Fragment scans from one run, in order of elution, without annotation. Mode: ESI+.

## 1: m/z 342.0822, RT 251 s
105.028, 84
106.031, 5
149.056, 100
150.060, 5
163.074, 5
182.971, 4
200.982, 5
212.982, 14
220.989, 6
239.001, 13
265.012, 12
269.009, 3
281.035, 6
283.025, 91
284.028, 15
285.024, 7
340.116, 10
342.081, 19

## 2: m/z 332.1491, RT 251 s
105.029, 5
149.056, 100
150.059, 10
160.989, 1
179.001, 2
197.009, 2
215.020, 1
267.053, 1
285.065, 2

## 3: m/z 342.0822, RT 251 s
105.008, 4
105.029, 72
106.030, 4
149.057, 100
150.062, 5
163.072, 5
200.981, 7
212.984, 3
220.988, 4
239.001, 14
265.014, 11
282.027, 4
283.025, 75
284.030, 10
285.027, 4
339.106, 3
340.113, 14
342.083, 13

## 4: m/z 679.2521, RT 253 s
192.079, 4
193.126, 4
240.110, 3
337.105, 47
338.104, 11
339.112, 6
362.321, 4
363.119, 5
365.135, 100
365.227, 5
366.140, 25
383.181, 3
475.104, 4
485.327, 3
627.011, 4
631.988, 3
638.006, 3
677.440, 5

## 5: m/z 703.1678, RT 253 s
315.156, 9
353.068, 10
354.197, 8
369.273, 9
386.198, 8
387.209, 12
389.022, 9
389.192, 19
391.041, 18
407.057, 100
408.062, 24
409.053, 14
427.068, 11
566.754, 11
666.429, 13
667.315, 10
701.375, 9
703.166, 16

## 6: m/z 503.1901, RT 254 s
149.057, 100
150.061, 9
151.064, 3
157.085, 3
193.083, 18
194.087, 4
223.969, 4
233.056, 3
293.096, 11
294.099, 3
337.125, 10
353.176, 6
398.176, 3
406.225, 4
447.018, 4
452.332, 4
501.276, 7
501.322, 4

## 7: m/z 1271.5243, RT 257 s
309.248, 4
365.192, 6
400.231, 5
549.273, 4
562.316, 4
662.363, 4
833.346, 5
891.800, 4
916.349, 4
1104.683, 5
1151.476, 5
1152.495, 4
1154.498, 4
1158.264, 4
1211.512, 20
1212.512, 4
1213.505, 4
1271.525, 100

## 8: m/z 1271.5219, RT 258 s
337.089, 5
391.092, 5
517.029, 5
529.350, 5
547.660, 9
673.979, 5
682.343, 5
786.990, 5
909.187, 5
1091.479, 10
1151.482, 5
1152.494, 6
1211.494, 10
1212.238, 5
1212.532, 8
1230.610, 5
1231.155, 5
1271.531, 100

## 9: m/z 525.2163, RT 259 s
189.100, 6
207.063, 5
239.175, 7
261.111, 6
262.107, 10
305.112, 6
335.233, 7
399.071, 5
409.131, 13
429.066, 7
470.321, 6
491.367, 5
495.817, 6
509.286, 6
511.345, 6
523.286, 9
523.314, 9
525.208, 100

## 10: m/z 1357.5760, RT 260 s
383.215, 4
521.221, 5
608.964, 5
614.068, 6
639.665, 4
692.436, 4
873.240, 4
1004.388, 5
1017.764, 5
1171.054, 6
1237.506, 8
1237.636, 5
1255.492, 4
1297.559, 6
1298.559, 5
1330.745, 5
1356.008, 7
1357.562, 100

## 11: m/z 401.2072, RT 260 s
114.957, 7
119.081, 10
137.090, 10
163.072, 8
171.993, 7
187.047, 9
197.009, 9
253.070, 11
279.192, 7
345.159, 9
346.995, 8
347.267, 7
363.166, 7
363.266, 8
374.132, 8
374.262, 8
399.089, 7
401.208, 100

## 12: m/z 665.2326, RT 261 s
219.135, 3
227.136, 2
282.087, 2
289.243, 2
337.021, 3
337.107, 60
338.109, 17
340.289, 3
350.811, 3
351.121, 100
352.122, 26
352.734, 3
353.075, 2
353.122, 3
411.234, 3
607.032, 2
639.395, 2
661.885, 3

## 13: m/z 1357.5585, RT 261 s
213.128, 6
311.179, 6
337.104, 8
347.182, 6
418.156, 5
611.287, 4
663.319, 5
702.979, 5
738.561, 8
792.436, 6
823.450, 5
938.443, 5
1205.234, 7
1209.136, 5
1297.545, 13
1300.534, 5
1355.628, 6
1357.566, 100

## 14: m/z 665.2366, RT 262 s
83.073, 3
177.108, 3
227.150, 4
302.092, 3
337.104, 98
337.251, 3
338.108, 16
351.120, 100
352.127, 26
353.124, 7
398.198, 5
470.257, 3
492.738, 3
500.097, 4
511.258, 3
567.281, 3
663.362, 4
663.433, 9

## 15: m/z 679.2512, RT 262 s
117.090, 5
149.052, 4
177.132, 4
219.103, 7
293.176, 4
337.100, 14
338.152, 5
346.169, 5
351.121, 100
352.123, 11
365.137, 43
366.144, 5
476.270, 4
531.281, 6
537.114, 4
647.519, 4
649.243, 4
677.448, 4

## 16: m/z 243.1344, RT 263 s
99.078, 12
142.998, 5
194.070, 8
197.080, 7
212.964, 8
236.146, 10
243.136, 100

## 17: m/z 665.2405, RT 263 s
134.981, 8
151.103, 9
209.124, 8
216.132, 8
261.225, 8
311.959, 9
337.102, 88
338.107, 26
339.222, 7
348.224, 10
351.122, 100
352.125, 44
355.143, 7
357.163, 8
381.117, 9
421.169, 8
438.244, 7
663.417, 29

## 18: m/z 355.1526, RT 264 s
142.938, 5
155.015, 3
179.177, 2
200.149, 3
220.017, 3
228.972, 3
245.204, 2
255.086, 2
315.683, 4
321.279, 2
326.176, 3
331.139, 3
331.181, 2
331.305, 6
338.256, 3
353.109, 2
353.188, 3
355.152, 100

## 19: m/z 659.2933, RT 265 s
135.115, 5
267.172, 4
319.221, 4
337.102, 10
338.104, 8
345.179, 100
346.182, 26
355.151, 10
356.160, 4
357.146, 4
411.237, 4
428.185, 4
435.258, 5
508.555, 4
579.371, 6
641.267, 4
652.747, 5
655.693, 5

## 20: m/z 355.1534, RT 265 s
142.942, 10
160.949, 5
165.094, 8
213.055, 4
261.228, 5
277.213, 5
295.231, 5
320.297, 5
331.309, 7
332.300, 4
339.146, 5
349.345, 5
353.139, 7
355.153, 100

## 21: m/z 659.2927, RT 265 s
127.087, 10
227.876, 10
234.885, 9
263.161, 10
289.150, 9
307.221, 9
337.103, 19
345.178, 100
346.178, 17
347.160, 25
365.138, 11
393.053, 11
469.052, 10
488.589, 11
493.163, 11
519.325, 9
656.665, 10
657.297, 19

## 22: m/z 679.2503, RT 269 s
337.104, 100
337.233, 1
337.267, 1
338.107, 19
339.110, 3
365.136, 52
366.139, 15
367.145, 2
676.400, 2
676.901, 2

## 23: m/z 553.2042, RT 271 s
121.061, 2
124.068, 2
149.057, 7
151.114, 2
168.104, 2
210.113, 3
265.149, 2
333.095, 9
352.697, 2
363.182, 3
386.263, 3
550.067, 2
550.633, 2
550.982, 4
551.326, 20
551.563, 6
551.663, 3
553.204, 100

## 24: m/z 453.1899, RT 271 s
163.127, 8
178.112, 9
221.972, 7
259.096, 6
277.135, 6
316.074, 7
335.175, 8
347.189, 7
348.161, 6
348.196, 13
411.172, 10
411.234, 6
417.284, 9
429.163, 6
450.750, 8
451.113, 11
451.302, 8
453.187, 100

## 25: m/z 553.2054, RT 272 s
89.054, 2
133.079, 3
149.056, 3
166.085, 2
168.108, 2
190.111, 2
333.097, 7
388.304, 2
431.168, 4
536.282, 2
540.321, 2
550.325, 2
550.680, 2
550.824, 2
551.318, 16
551.569, 11
551.658, 11
553.206, 100

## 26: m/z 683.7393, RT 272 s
89.050, 7
121.061, 4
133.080, 5
144.075, 7
166.090, 8
177.109, 9
221.137, 4
289.681, 5
311.202, 4
337.107, 17
338.108, 19
339.106, 4
365.135, 23
366.140, 34
451.229, 5
681.747, 16
682.081, 11
683.735, 100

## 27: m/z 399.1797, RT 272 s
143.011, 5
159.980, 4
160.943, 5
163.075, 13
175.115, 4
217.105, 3
229.193, 5
245.223, 5
263.084, 5
271.934, 5
319.227, 4
320.158, 3
335.065, 6
337.197, 5
339.116, 6
397.305, 4
397.336, 4
399.180, 100

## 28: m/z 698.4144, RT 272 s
133.083, 6
163.073, 6
166.086, 4
178.130, 5
221.137, 5
309.168, 6
377.236, 5
399.180, 11
400.177, 7
495.273, 5
679.711, 7
692.396, 7
695.436, 5
696.060, 8
696.359, 5
696.425, 10
696.754, 26
698.412, 100

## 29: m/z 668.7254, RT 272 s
133.084, 14
166.088, 5
177.110, 4
210.114, 4
221.133, 4
243.155, 3
267.166, 4
280.151, 3
291.228, 4
365.134, 7
407.213, 3
495.262, 3
650.633, 3
659.712, 3
666.422, 5
666.715, 3
667.071, 13
668.725, 100

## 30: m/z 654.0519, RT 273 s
133.081, 6
144.073, 7
166.088, 3
177.112, 10
188.101, 5
210.117, 5
218.120, 2
221.132, 3
232.127, 3
248.121, 2
276.156, 4
291.230, 5
311.200, 4
495.258, 3
646.720, 3
652.060, 4
652.385, 17
654.048, 100

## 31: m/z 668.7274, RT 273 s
89.054, 8
133.082, 6
144.075, 7
177.109, 6
188.098, 4
199.123, 8
221.131, 4
254.144, 5
276.158, 4
291.231, 5
365.132, 7
407.204, 4
451.228, 5
657.363, 4
662.061, 4
666.713, 5
667.065, 22
668.724, 100

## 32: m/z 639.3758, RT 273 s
89.054, 6
133.082, 8
144.073, 4
166.088, 7
177.110, 10
188.101, 10
199.121, 4
210.117, 4
221.136, 8
232.128, 4
243.142, 4
254.139, 4
365.135, 7
451.229, 5
631.396, 4
637.372, 11
637.715, 18
639.373, 100

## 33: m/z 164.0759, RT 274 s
91.047, 1
105.028, 100
106.032, 11
107.033, 1
164.076, 41

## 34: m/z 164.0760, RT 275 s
105.028, 100
106.030, 5
164.076, 48

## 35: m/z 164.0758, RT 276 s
91.049, 2
105.028, 100
106.033, 19
164.077, 43

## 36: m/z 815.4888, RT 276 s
89.054, 2
131.064, 1
133.081, 5
166.083, 1
177.110, 6
188.101, 2
199.122, 1
221.137, 1
247.208, 2
291.228, 2
365.133, 1
782.485, 3
782.985, 2
812.477, 4
812.533, 2
813.006, 16
813.514, 13
815.487, 100

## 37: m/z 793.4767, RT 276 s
89.054, 3
133.082, 5
165.090, 2
166.087, 1
175.095, 1
177.108, 4
210.116, 1
221.137, 2
247.205, 2
265.165, 2
291.230, 4
365.138, 1
373.205, 2
760.468, 2
790.467, 4
790.997, 15
791.497, 13
793.473, 100

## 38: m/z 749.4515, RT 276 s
89.054, 3
133.081, 5
166.089, 1
175.094, 2
177.110, 3
199.122, 1
221.138, 2
243.151, 1
247.205, 2
265.166, 1
291.232, 3
335.259, 1
716.945, 1
738.958, 2
746.440, 2
746.969, 16
747.471, 13
749.447, 100

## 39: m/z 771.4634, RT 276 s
89.054, 3
133.083, 5
166.089, 2
175.094, 2
177.110, 4
243.150, 2
247.202, 1
254.144, 1
291.232, 3
365.136, 2
407.202, 2
427.107, 2
738.458, 2
738.959, 2
768.441, 2
768.981, 12
769.482, 14
771.461, 100

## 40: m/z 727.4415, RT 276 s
89.054, 5
124.077, 2
131.064, 2
133.083, 8
144.072, 2
155.097, 2
165.088, 2
166.088, 2
177.111, 5
199.122, 2
221.138, 3
265.162, 2
291.231, 4
716.445, 1
724.420, 3
724.951, 13
725.456, 9
727.434, 100

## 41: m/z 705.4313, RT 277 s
133.081, 1
365.136, 100
366.139, 18
367.141, 1
702.942, 2
703.441, 1
705.422, 15

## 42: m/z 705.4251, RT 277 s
89.054, 1
133.082, 2
177.111, 2
291.233, 1
365.136, 100
366.140, 18
367.142, 2
702.943, 6
703.445, 4
705.421, 37

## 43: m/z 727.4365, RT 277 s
89.053, 2
121.061, 1
133.081, 5
166.087, 2
177.111, 3
210.115, 1
221.137, 2
232.130, 1
247.206, 1
291.233, 3
333.218, 1
694.928, 1
716.449, 1
716.944, 1
724.438, 2
724.953, 12
725.455, 7
727.435, 100

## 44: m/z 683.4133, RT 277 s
89.053, 3
133.082, 6
155.097, 2
177.109, 4
199.124, 2
221.137, 2
243.149, 1
247.205, 1
265.164, 1
291.232, 2
337.107, 1
365.136, 4
366.139, 3
672.416, 1
680.398, 3
680.927, 10
681.434, 7
683.408, 100

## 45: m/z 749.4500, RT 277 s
89.054, 2
124.078, 1
131.066, 1
133.082, 5
165.092, 1
166.086, 2
177.112, 2
188.100, 2
221.137, 2
291.229, 3
292.232, 1
716.940, 2
738.456, 1
738.951, 2
746.432, 2
746.971, 21
747.473, 12
749.448, 100

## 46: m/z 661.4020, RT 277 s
89.054, 3
124.076, 2
133.083, 6
146.090, 1
166.088, 2
177.110, 4
199.123, 3
221.138, 2
243.151, 2
247.204, 2
291.232, 4
365.137, 3
650.405, 1
650.904, 1
658.388, 3
658.914, 8
659.417, 6
661.395, 100

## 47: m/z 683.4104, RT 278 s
89.055, 2
133.081, 4
177.111, 3
221.136, 3
243.150, 2
247.207, 1
265.166, 2
291.233, 2
337.105, 1
365.135, 2
366.141, 2
650.408, 1
672.414, 2
672.918, 1
680.401, 2
680.930, 13
681.430, 11
683.408, 100

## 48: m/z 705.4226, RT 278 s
85.095, 1
89.054, 2
133.082, 4
144.074, 1
166.086, 1
177.110, 2
188.100, 1
221.138, 2
243.152, 2
247.202, 1
291.230, 2
365.136, 25
366.137, 5
672.916, 1
702.407, 1
702.941, 9
703.442, 8
705.421, 100

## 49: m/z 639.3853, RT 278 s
89.054, 3
121.061, 1
133.082, 5
155.098, 1
165.089, 1
177.111, 3
199.125, 1
221.138, 2
247.204, 2
265.164, 1
291.232, 3
311.202, 1
339.159, 1
628.393, 1
636.371, 2
636.901, 6
637.406, 5
639.382, 100

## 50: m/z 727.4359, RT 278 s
87.039, 2
89.053, 3
133.085, 5
166.087, 1
177.111, 4
188.101, 2
221.137, 4
247.206, 1
265.164, 2
291.231, 3
694.427, 3
694.920, 1
695.432, 2
716.444, 2
724.423, 1
724.956, 16
725.455, 11
727.434, 100

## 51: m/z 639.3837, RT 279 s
89.054, 2
131.065, 1
133.083, 5
166.089, 1
177.110, 3
221.137, 2
243.149, 1
265.164, 1
291.231, 2
333.217, 1
339.156, 1
606.377, 1
628.391, 3
628.893, 2
636.373, 3
636.905, 10
637.406, 7
639.383, 100

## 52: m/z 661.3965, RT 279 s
89.052, 2
133.083, 3
144.070, 1
166.084, 1
177.110, 2
188.101, 1
199.121, 1
210.123, 1
221.140, 1
243.148, 1
247.204, 1
254.142, 2
365.134, 1
650.406, 1
658.380, 2
658.915, 7
659.417, 6
661.395, 100

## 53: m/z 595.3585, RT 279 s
89.054, 2
133.081, 3
144.073, 1
155.095, 1
166.089, 1
177.110, 3
199.124, 2
210.115, 1
221.137, 2
247.205, 1
265.167, 2
291.234, 1
311.206, 1
584.366, 1
592.349, 3
592.876, 5
593.386, 3
595.355, 100

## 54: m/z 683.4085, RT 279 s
89.053, 2
121.061, 2
133.082, 7
144.073, 1
155.094, 1
166.088, 2
177.111, 3
188.101, 2
221.137, 3
247.205, 1
291.228, 2
365.138, 2
366.142, 2
672.414, 2
680.402, 4
680.926, 11
681.434, 9
683.407, 100

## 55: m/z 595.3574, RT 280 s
85.095, 1
89.055, 3
133.082, 3
155.096, 1
165.086, 1
166.091, 1
177.110, 4
199.126, 1
221.139, 2
247.205, 1
291.231, 2
407.205, 1
584.367, 2
584.862, 1
592.344, 3
592.878, 6
593.376, 4
595.356, 100

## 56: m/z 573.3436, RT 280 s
85.096, 1
89.053, 2
121.061, 1
133.082, 4
155.094, 1
177.110, 2
221.136, 2
247.203, 2
291.232, 1
499.276, 1
562.348, 1
562.855, 2
570.333, 2
570.673, 2
570.851, 3
571.001, 2
571.360, 4
573.342, 100

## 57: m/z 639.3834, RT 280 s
85.095, 2
89.054, 3
121.060, 1
131.066, 1
133.082, 4
146.091, 1
165.087, 1
177.106, 2
221.136, 1
247.202, 2
291.227, 2
333.214, 1
339.156, 2
628.387, 2
636.369, 1
636.902, 5
637.404, 9
639.382, 100

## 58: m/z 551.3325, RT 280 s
85.095, 1
89.054, 2
124.076, 2
127.143, 1
133.083, 5
144.074, 1
165.088, 2
177.108, 3
199.124, 1
221.139, 1
271.150, 1
477.265, 1
540.341, 1
540.831, 1
548.313, 3
548.849, 2
549.359, 2
551.330, 100

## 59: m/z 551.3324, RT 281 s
85.096, 1
89.054, 2
121.063, 1
133.082, 4
155.096, 1
165.088, 1
166.089, 1
177.110, 2
199.122, 2
243.150, 1
265.162, 1
291.232, 2
540.339, 2
540.840, 2
548.321, 3
548.848, 4
549.350, 3
551.330, 100

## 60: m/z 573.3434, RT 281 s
89.054, 3
133.082, 4
144.073, 1
155.096, 2
177.111, 4
210.116, 1
221.137, 2
232.130, 1
243.150, 2
291.236, 2
562.359, 3
562.847, 2
570.337, 2
570.670, 7
570.863, 3
571.004, 2
571.360, 4
573.344, 100

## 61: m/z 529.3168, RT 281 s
87.039, 2
89.053, 3
102.062, 2
121.060, 1
133.083, 7
155.097, 2
177.111, 3
178.110, 2
188.100, 1
221.137, 2
247.205, 3
291.230, 2
526.299, 1
526.645, 3
526.803, 3
526.975, 1
527.315, 4
529.318, 100

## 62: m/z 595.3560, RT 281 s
89.055, 3
102.062, 1
121.060, 2
133.082, 4
155.097, 1
175.094, 1
177.111, 4
188.101, 1
210.120, 1
221.136, 2
247.207, 1
291.231, 1
333.222, 1
584.362, 1
592.348, 2
592.873, 6
593.379, 4
595.356, 100

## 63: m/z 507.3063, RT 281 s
89.053, 4
102.061, 1
133.081, 3
146.090, 2
177.111, 3
221.136, 2
247.209, 2
291.228, 2
429.317, 8
430.315, 1
440.157, 2
496.319, 2
496.822, 1
504.324, 1
504.801, 3
505.305, 2
505.797, 1
507.304, 100

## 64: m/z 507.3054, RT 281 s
85.095, 2
89.054, 4
121.061, 1
127.145, 1
133.083, 3
134.083, 2
165.087, 2
177.111, 3
178.117, 1
210.117, 1
221.146, 1
429.319, 12
430.322, 3
433.237, 1
504.302, 2
504.802, 4
505.300, 2
507.303, 100

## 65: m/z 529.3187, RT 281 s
85.095, 2
89.053, 4
121.062, 2
124.077, 1
133.082, 6
177.110, 6
243.149, 2
254.147, 3
276.158, 2
518.328, 3
518.821, 1
526.247, 2
526.307, 2
526.643, 9
526.806, 4
526.976, 3
527.322, 4
529.317, 100

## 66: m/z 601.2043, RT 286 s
89.054, 2
133.083, 2
165.089, 1
188.103, 1
210.137, 2
233.077, 3
241.145, 1
341.309, 1
353.215, 2
381.094, 6
382.096, 2
479.167, 2
518.368, 1
539.878, 1
597.382, 1
598.393, 3
599.366, 2
601.203, 100

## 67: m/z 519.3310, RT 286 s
89.055, 2
133.083, 2
144.072, 2
177.108, 2
221.140, 2
506.025, 1
508.836, 1
514.726, 1
516.322, 2
516.819, 4
517.304, 3
517.372, 100
519.335, 65

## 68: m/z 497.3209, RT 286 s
117.087, 1
127.145, 2
133.081, 6
155.097, 3
166.084, 3
168.103, 3
175.081, 2
177.112, 4
186.115, 1
188.107, 1
210.109, 2
327.205, 2
404.038, 1
494.311, 6
494.847, 2
495.327, 3
495.392, 3
497.319, 100

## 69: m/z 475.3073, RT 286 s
85.096, 2
177.109, 3
210.111, 1
472.532, 1
473.345, 100
475.307, 59

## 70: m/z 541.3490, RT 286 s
85.095, 2
88.044, 2
89.056, 9
124.075, 3
133.081, 5
166.089, 3
169.189, 2
177.158, 2
194.130, 2
221.135, 3
257.246, 2
353.196, 2
371.225, 2
538.345, 3
538.847, 3
539.346, 3
539.424, 3
541.346, 100

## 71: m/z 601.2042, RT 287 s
165.084, 1
175.085, 1
177.110, 1
233.076, 7
283.277, 1
289.192, 1
305.257, 1
333.179, 1
353.202, 1
365.132, 1
381.097, 7
382.114, 1
479.159, 2
480.173, 2
546.739, 1
591.365, 1
598.389, 2
601.205, 100

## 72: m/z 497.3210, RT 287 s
85.099, 2
90.062, 1
99.111, 2
133.082, 5
134.088, 2
166.089, 1
168.105, 1
177.110, 3
188.099, 1
221.137, 1
276.158, 2
477.145, 1
487.330, 1
494.306, 3
494.817, 2
495.315, 1
495.385, 2
497.320, 100

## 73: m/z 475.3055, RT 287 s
80.050, 1
89.055, 3
90.054, 1
133.081, 3
144.073, 1
177.110, 2
199.116, 1
210.118, 1
221.030, 1
260.995, 1
373.212, 2
375.209, 1
440.176, 1
464.334, 1
472.298, 2
473.224, 1
473.347, 92
475.306, 100

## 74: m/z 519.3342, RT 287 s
89.058, 2
133.082, 3
161.116, 1
177.111, 1
199.126, 2
210.119, 2
221.133, 2
232.126, 2
351.752, 1
357.238, 1
417.244, 2
447.993, 1
495.952, 1
514.367, 2
516.829, 2
516.860, 1
517.370, 100
519.333, 85

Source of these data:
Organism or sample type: Homo sapiens
Acquired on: maXis
Run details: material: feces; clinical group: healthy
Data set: DrugMetabolism
Keywords: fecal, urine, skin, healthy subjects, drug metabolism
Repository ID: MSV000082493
